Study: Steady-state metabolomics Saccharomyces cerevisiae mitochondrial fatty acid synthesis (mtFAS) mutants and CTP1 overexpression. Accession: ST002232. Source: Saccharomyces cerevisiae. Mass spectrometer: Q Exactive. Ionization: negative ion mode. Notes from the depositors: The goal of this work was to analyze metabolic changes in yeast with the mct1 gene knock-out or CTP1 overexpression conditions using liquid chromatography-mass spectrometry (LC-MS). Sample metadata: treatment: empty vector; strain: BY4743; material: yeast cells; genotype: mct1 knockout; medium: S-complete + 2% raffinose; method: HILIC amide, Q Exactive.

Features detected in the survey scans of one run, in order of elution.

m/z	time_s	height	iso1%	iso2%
593.157	775	4.2e6	-	-
504.196	775	3.3e6	-	-
762.208	775	3.3e6	-	-
647.204	775	2.9e6	-	-
613.142	775	2.8e6	-	-
612.148	776	6.0e6	-	-
427.075	776	3.6e6	-	-
502.778	776	2.3e6	-	-
577.161	776	4.2e6	-	-
605.195	776	3.4e6	-	-
503.548	776	2.4e6	-	-
305.069	776	5.6e6	-	-
426.084	778	7.2e6	-	-
925.245	778	7.1e6	41	-
673.160	778	2.6e6	-	-
101.025	778	8.3e6	-	-
96.970	778	1.2e7	-	-
113.025	778	7.6e6	-	-
504.151	778	7.4e6	9	-
549.151	778	7.2e6	-	-
143.035	778	5.3e6	-	-
563.124	778	3.8e6	-	-
111.009	778	1.1e7	-	-
925.747	778	5.5e6	-	-
243.044	778	3.0e6	-	-
119.035	778	2.3e6	-	-
71.014	779	2.5e6	-	-
689.155	779	2.1e6	-	-
154.062	779	2.5e6	-	-
119.035	779	2.1e6	-	-
241.012	780	5.0e6	-	-
603.088	780	3.6e6	40	-
96.960	780	1.2e7	-	-
421.075	780	4.2e6	-	-
340.993	780	3.3e6	-	-
442.017	780	5.5e6	-	-
843.158	780	2.8e6	38	-
305.088	780	2.8e6	-	-
89.025	781	7.1e6	-	-
113.025	781	6.9e6	-	-
587.124	781	2.4e6	-	-
161.046	781	8.2e6	9	-
323.098	781	6.1e6	-	-
207.051	781	3.5e6	-	-
482.961	781	3.2e6	17	-
545.166	781	3.0e6	-	-
333.083	781	2.9e6	33	-
287.077	781	1.4e7	16	-
71.014	781	4.0e6	-	-
87.009	782	4.8e6	-	-
85.030	782	4.5e6	-	-
258.038	782	2.8e6	-	-
125.025	782	4.2e6	-	-
130.088	783	3.1e6	-	-
223.056	783	2.5e6	-	-
154.062	783	2.6e6	-	-
134.028	784	5.6e6	10	-
387.114	784	4.0e6	-	-
173.009	784	4.0e6	-	-
85.030	784	3.6e6	-	-
129.020	784	3.0e6	-	-
101.025	785	8.8e6	-	-
439.087	785	8.7e6	-	-
134.048	785	4.1e6	8	-
176.936	785	2.7e6	-	-
383.120	786	2.1e6	-	-
128.036	788	1.5e7	-	-
582.144	790	4.7e6	22	6
78.959	790	1.6e7	-	-
133.015	791	3.8e6	-	-
87.009	792	3.4e6	-	-
78.959	793	1.5e7	-	-
666.219	793	2.3e6	29	6
665.215	794	8.3e6	-	-
78.959	794	1.5e7	-	-
125.025	795	3.6e6	-	-
87.009	795	3.2e6	-	-
130.088	795	2.9e6	-	-
178.885	796	5.7e6	-	-
78.959	798	1.3e7	-	-
134.048	799	2.9e6	-	-
502.178	799	2.1e6	-	-
134.048	800	2.9e6	-	-
196.895	801	4.8e6	-	-
130.088	801	2.5e6	-	-
78.959	803	1.2e7	-	-
202.120	804	3.9e6	-	-
106.041	804	2.1e6	-	-
78.959	806	1.0e7	-	-
665.215	813	8.2e6	28	8
469.204	814	3.8e6	21	5
96.960	815	8.6e6	-	-
96.970	815	1.1e7	-	-
116.929	815	2.3e6	-	-
85.030	816	2.9e6	-	-
340.125	817	3.7e6	-	-
221.067	818	1.6e7	-	-
96.960	818	8.5e6	-	-
116.929	818	2.5e6	-	-
78.959	818	8.1e6	-	-
438.103	819	1.0e7	14	-
78.959	819	8.3e6	-	-
78.959	820	7.9e6	-	-
101.025	820	6.9e6	-	-
96.970	821	9.7e6	-	-
497.210	821	4.6e6	21	5
96.960	822	8.3e6	-	-
78.959	823	8.0e6	-	-
78.959	823	8.0e6	-	-
106.041	824	2.4e6	6	-
96.960	824	8.4e6	-	-
96.960	826	9.0e6	-	-
101.025	827	4.8e6	-	-
96.970	827	9.0e6	-	-
116.929	829	2.9e6	-	-
87.009	829	2.3e6	-	-
469.204	831	7.7e6	20	4
78.959	832	7.1e6	-	-
96.970	833	7.7e6	-	-
78.959	833	6.4e6	-	-
134.048	834	2.3e6	-	-
762.206	834	8.6e6	30	9
665.235	834	1.4e7	27	-
412.146	834	6.7e6	18	4
96.960	835	5.5e6	-	-
96.970	835	7.1e6	-	-
710.237	835	6.7e6	29	9
73.806	835	2.1e6	-	-
134.048	838	2.1e6	-	-
78.959	838	5.9e6	-	-
96.960	839	6.3e6	-	-
78.959	841	6.6e6	-	-
134.048	841	2.1e6	-	-
96.970	841	7.3e6	-	-
96.960	845	8.0e6	-	-
96.970	858	6.5e6	-	-
78.959	865	5.7e6	-	-
78.959	867	5.0e6	-	-
96.970	869	6.0e6	-	-
96.960	871	6.6e6	-	-
96.970	873	5.6e6	-	-
96.970	873	5.8e6	-	-
78.959	874	5.2e6	-	-
96.970	877	5.8e6	-	-
96.960	879	6.1e6	-	-
96.970	880	5.6e6	-	-
194.906	883	3.8e6	-	-
116.929	885	4.4e6	-	-
96.970	886	5.7e6	-	-
96.960	888	5.6e6	-	-
96.970	889	5.6e6	-	-
96.970	893	5.5e6	-	-
96.960	898	4.6e6	-	-
134.895	899	2.2e6	-	-
96.960	899	4.8e6	-	-
96.970	900	5.6e6	-	-
78.959	903	5.1e6	-	-
96.960	904	4.1e6	-	-
78.959	905	5.0e6	-	-
96.960	906	4.0e6	-	-
78.959	907	5.2e6	-	-
96.960	909	3.7e6	-	-
78.959	910	5.3e6	-	-
470.207	916	1.2e7	-	-
307.151	917	1.5e7	-	-
471.209	917	2.6e6	16	-
217.119	918	3.3e6	-	-
131.087	918	1.3e7	6	6
308.154	919	2.1e6	-	-
145.092	919	4.8e6	-	-
521.328	919	1.3e7	22	4
619.305	919	4.2e6	-	-
369.198	919	3.6e6	-	-
347.216	919	1.2e7	13	-
154.062	919	5.8e6	-	-
695.440	920	3.6e6	-	-
385.172	920	2.7e6	-	-
445.193	921	4.8e6	-	-
174.102	921	4.0e6	-	-
271.081	921	4.7e6	-	-
146.096	924	6.5e6	-	-
145.107	924	3.1e6	-	-
96.970	925	9.5e6	-	-
173.094	925	4.4e6	7	-
134.048	925	2.2e6	-	-
111.009	926	4.4e6	-	-
131.087	927	5.7e6	-	-
478.168	928	3.2e6	-	-
78.959	929	6.1e6	-	-
145.094	929	6.3e6	-	-
146.046	930	2.6e6	-	-
132.031	930	4.5e6	6	-
111.009	931	7.2e6	-	-
111.009	932	8.6e6	-	-
145.093	934	2.8e6	-	-
115.004	935	2.3e6	-	-
133.015	936	6.8e6	-	-
194.906	936	5.7e6	-	-
96.970	938	7.5e6	-	-
78.959	940	6.1e6	-	-
111.009	941	1.2e7	-	-
96.970	941	7.3e6	-	-
96.970	944	7.5e6	-	-
78.959	946	5.6e6	-	-
96.960	950	2.7e6	-	-
96.960	959	2.8e6	-	-
96.960	963	2.7e6	-	-
96.960	964	2.8e6	-	-
196.895	966	2.4e6	-	-
178.885	968	2.8e6	-	-
75.009	973	3.2e6	2	-
111.009	979	1.3e7	5	-
116.929	979	5.1e6	-	-
134.895	979	3.8e6	-	-
178.885	979	2.9e6	-	-
196.895	979	2.5e6	-	-
124.041	979	2.3e6	6	-
133.015	980	3.2e6	-	-
75.009	981	3.8e6	-	-
75.009	984	3.3e6	-	-
78.959	985	3.9e6	-	-
78.959	986	5.1e6	-	-
78.959	987	2.7e6	-	-
75.009	989	2.9e6	-	-
78.959	989	4.6e6	-	-
75.009	990	3.0e6	-	-
96.970	991	4.9e6	-	-
75.009	994	2.8e6	2	-
75.009	996	2.6e6	-	-
78.959	997	4.7e6	-	-
133.015	997	3.1e6	-	-
194.906	997	7.4e6	-	-
134.895	997	3.0e6	-	-
178.885	997	2.6e6	-	-
78.959	998	2.1e6	-	-
75.009	1001	3.3e6	-	-
194.906	1004	6.1e6	-	-
134.895	1004	2.2e6	-	-
133.015	1005	2.3e6	-	-
78.959	1006	2.7e6	-	-
78.959	1009	4.8e6	-	-
111.009	1010	9.6e6	6	-
194.906	1010	6.4e6	-	-
96.970	1010	4.9e6	-	-
78.959	1010	4.3e6	-	-
134.895	1010	2.3e6	-	-
75.009	1013	3.0e6	-	-
133.015	1014	2.1e6	-	-
194.906	1014	5.6e6	-	-
116.929	1014	4.3e6	-	-
75.009	1016	3.1e6	-	-
78.959	1018	2.5e6	-	-
78.959	1019	4.7e6	-	-
111.009	1019	1.1e7	5	-
194.906	1019	7.8e6	-	-
134.895	1019	2.7e6	-	-
96.960	1020	2.2e6	-	-
78.959	1021	3.8e6	-	-
75.009	1023	3.3e6	-	-
75.009	1025	3.9e6	-	-
75.009	1030	3.4e6	-	-
75.009	1033	2.7e6	-	-
96.960	1037	2.8e6	-	-
78.959	1038	2.5e6	-	-
75.009	1039	2.6e6	-	-
78.959	1040	4.4e6	-	-
96.960	1040	2.9e6	-	-
75.009	1044	2.6e6	-	-
75.009	1047	2.4e6	-	-
78.959	1048	5.0e6	-	-
96.960	1048	3.0e6	-	-
178.885	1050	4.7e6	-	-
196.895	1050	4.4e6	-	-
96.960	1050	3.0e6	-	-
78.959	1051	2.9e6	-	-
96.960	1053	2.9e6	-	-
75.009	1056	3.1e6	-	-
78.959	1060	2.4e6	-	-
191.020	1060	1.6e7	7	1
196.895	1060	3.3e6	-	-
191.020	1064	1.5e7	7	1
194.906	1064	4.2e6	-	-
178.885	1064	3.1e6	-	-
78.959	1064	4.4e6	-	-
78.959	1065	2.5e6	-	-
194.906	1068	4.9e6	-	-
191.020	1068	1.7e7	7	1
111.009	1068	6.3e6	-	-
96.970	1068	5.6e6	-	-
191.020	1071	1.4e7	6	1
111.009	1071	5.9e6	5	-
78.959	1071	4.8e6	-	-
194.906	1071	4.2e6	-	-
178.885	1071	3.5e6	-	-
196.895	1071	3.3e6	-	-
96.960	1071	2.6e6	-	-
194.906	1073	4.8e6	-	-
75.009	1075	2.8e6	-	-
78.959	1077	4.4e6	-	-
178.885	1079	4.0e6	-	-
196.895	1079	3.6e6	-	-
75.009	1085	2.5e6	-	-
78.959	1090	2.2e6	-	-
111.009	1096	7.0e6	5	-
194.906	1097	6.6e6	-	-
75.009	1098	2.4e6	-	-
78.959	1102	4.5e6	-	-
78.959	1103	3.6e6	-	-
78.959	1107	3.6e6	-	-
78.959	1129	2.5e6	-	-
96.970	1132	2.7e6	-	-
96.970	1135	2.7e6	-	-
78.959	1136	2.2e6	-	-
96.970	1141	2.5e6	-	-
96.970	1146	2.2e6	-	-
96.970	1148	2.1e6	-	-
